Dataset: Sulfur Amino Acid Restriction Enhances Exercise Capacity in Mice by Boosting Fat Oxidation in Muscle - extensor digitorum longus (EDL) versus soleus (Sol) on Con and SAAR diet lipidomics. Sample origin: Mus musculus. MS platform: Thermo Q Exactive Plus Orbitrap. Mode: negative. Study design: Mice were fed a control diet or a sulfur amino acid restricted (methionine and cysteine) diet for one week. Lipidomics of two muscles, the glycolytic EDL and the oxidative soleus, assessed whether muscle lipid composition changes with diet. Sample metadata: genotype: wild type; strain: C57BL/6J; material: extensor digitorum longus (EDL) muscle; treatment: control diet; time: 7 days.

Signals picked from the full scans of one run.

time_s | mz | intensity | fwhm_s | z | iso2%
972 | 610.579 | 6.5e5 | 10 | 1 | -
972 | 421.405 | 1.1e5 | 18 | - | -
972 | 743.444 | 9.1e4 | 7 | - | -
973 | 807.630 | 1.4e5 | 20 | 1 | -
973 | 569.437 | 1.2e5 | 53 | - | -
973 | 665.537 | 1.1e5 | 13 | - | -
973 | 742.576 | 1.1e5 | 8 | - | -
975 | 655.564 | 6.6e5 | 10 | 1 | 11
975 | 827.597 | 5.0e5 | 14 | - | -
975 | 670.532 | 4.1e5 | 10 | - | -
975 | 628.545 | 4.1e5 | 11 | 1 | 41
975 | 501.432 | 3.3e5 | 10 | 1 | -
975 | 673.504 | 2.7e5 | 15 | - | -
975 | 844.688 | 2.6e5 | 10 | 1 | -
975 | 713.621 | 2.6e5 | 13 | 1 | -
975 | 592.568 | 2.5e5 | 10 | 1 | -
975 | 798.604 | 2.3e5 | 15 | 1 | -
975 | 820.645 | 1.6e5 | 10 | 1 | 36
975 | 637.591 | 1.5e5 | 11 | - | -
975 | 805.765 | 1.3e5 | 13 | 1 | -
975 | 713.537 | 1.3e5 | 7 | - | -
975 | 923.855 | 1.0e5 | 14 | - | -
975 | 773.737 | 8.1e4 | 22 | - | -
975 | 979.790 | 8.0e4 | 6 | - | -
976 | 647.484 | 3.9e5 | 10 | 1 | 28
976 | 653.470 | 1.6e5 | 6 | - | -
976 | 701.322 | 1.5e5 | 7 | 1 | -
976 | 851.771 | 1.2e5 | 13 | - | -
976 | 791.748 | 1.2e5 | 13 | - | -
976 | 728.265 | 9.3e4 | 8 | - | -
976 | 951.887 | 8.5e4 | 7 | - | -
976 | 730.340 | 8.0e4 | 7 | - | -
977 | 806.606 | 3.4e5 | 32 | - | -
977 | 926.686 | 1.3e5 | 11 | 1 | -
977 | 823.740 | 1.3e5 | 8 | 1 | -
977 | 834.661 | 1.1e5 | 17 | - | -
977 | 819.593 | 8.7e4 | 66 | - | -
977 | 671.619 | 8.2e4 | 22 | - | -
979 | 624.557 | 3.3e5 | 10 | 1 | -
979 | 591.453 | 1.2e5 | 8 | - | -
979 | 546.525 | 8.5e4 | 8 | - | -
979 | 981.769 | 8.2e4 | 46 | - | -
980 | 846.660 | 9.5e4 | 6 | - | -
980 | 407.187 | 8.8e4 | 34 | - | -
980 | 796.667 | 7.8e4 | 7 | - | -
982 | 832.645 | 4.6e5 | 10 | 1 | 41
982 | 696.548 | 2.6e5 | 8 | - | -
982 | 846.600 | 2.1e5 | 11 | 1 | -
982 | 313.217 | 1.5e5 | 20 | - | -
982 | 549.525 | 1.2e5 | 48 | - | -
982 | 938.692 | 9.4e4 | 7 | - | -
983 | 822.602 | 1.4e5 | 17 | - | -
983 | 521.437 | 1.2e5 | 8 | - | -
984 | 700.519 | 5.2e5 | 11 | 1 | -
984 | 931.663 | 3.2e5 | 11 | 1 | 43
984 | 699.523 | 2.0e5 | 8 | - | -
984 | 872.617 | 1.6e5 | 8 | - | -
984 | 703.697 | 1.3e5 | 10 | - | -
986 | 299.202 | 2.2e5 | 14 | - | -
986 | 656.511 | 2.0e5 | 18 | - | -
986 | 533.530 | 1.7e5 | 11 | 1 | -
986 | 731.580 | 1.7e5 | 7 | - | -
986 | 958.680 | 1.2e5 | 10 | - | -
986 | 882.706 | 1.1e5 | 6 | - | -
986 | 907.621 | 1.1e5 | 8 | - | -
986 | 810.719 | 7.9e4 | 6 | - | -
987 | 747.723 | 3.7e5 | 8 | 1 | -
987 | 650.573 | 3.0e5 | 10 | 1 | -
987 | 799.661 | 2.6e5 | 8 | 1 | -
987 | 848.616 | 1.7e5 | 10 | - | -
987 | 640.589 | 9.7e4 | 6 | - | -
987 | 618.583 | 8.4e4 | 10 | - | -
987 | 814.602 | 7.9e4 | 15 | - | -
989 | 630.560 | 8.4e5 | 10 | 1 | 30
989 | 681.581 | 4.3e5 | 10 | - | -
989 | 594.583 | 3.5e5 | 10 | 1 | -
989 | 625.438 | 1.7e5 | 8 | - | -
989 | 659.481 | 1.2e5 | 7 | - | -
989 | 971.674 | 1.1e5 | 17 | 1 | -
989 | 754.657 | 8.4e4 | 13 | - | -
990 | 680.577 | 4.7e5 | 6 | - | -
990 | 944.658 | 3.2e5 | 11 | 1 | 42
990 | 682.576 | 2.6e5 | 10 | 1 | -
990 | 787.754 | 2.3e5 | 11 | 1 | -
990 | 899.722 | 2.0e5 | 11 | - | -
990 | 773.588 | 2.0e5 | 10 | 1 | -
990 | 687.667 | 1.3e5 | 11 | - | -
990 | 986.659 | 8.3e4 | 6 | - | -
991 | 707.596 | 7.5e5 | 8 | 1 | -
991 | 698.632 | 1.7e5 | 13 | - | -
991 | 723.561 | 1.6e5 | 10 | - | -
993 | 756.592 | 5.6e5 | 13 | 1 | -
993 | 644.598 | 2.4e5 | 10 | 1 | -
993 | 501.431 | 1.7e5 | 8 | - | -
993 | 557.437 | 1.6e5 | 20 | 1 | -
993 | 725.646 | 1.1e5 | 8 | - | -
993 | 657.510 | 1.1e5 | 20 | - | -
993 | 922.613 | 1.0e5 | 8 | - | -
993 | 213.186 | 9.4e4 | 161 | - | -
993 | 573.502 | 8.7e4 | 15 | - | -
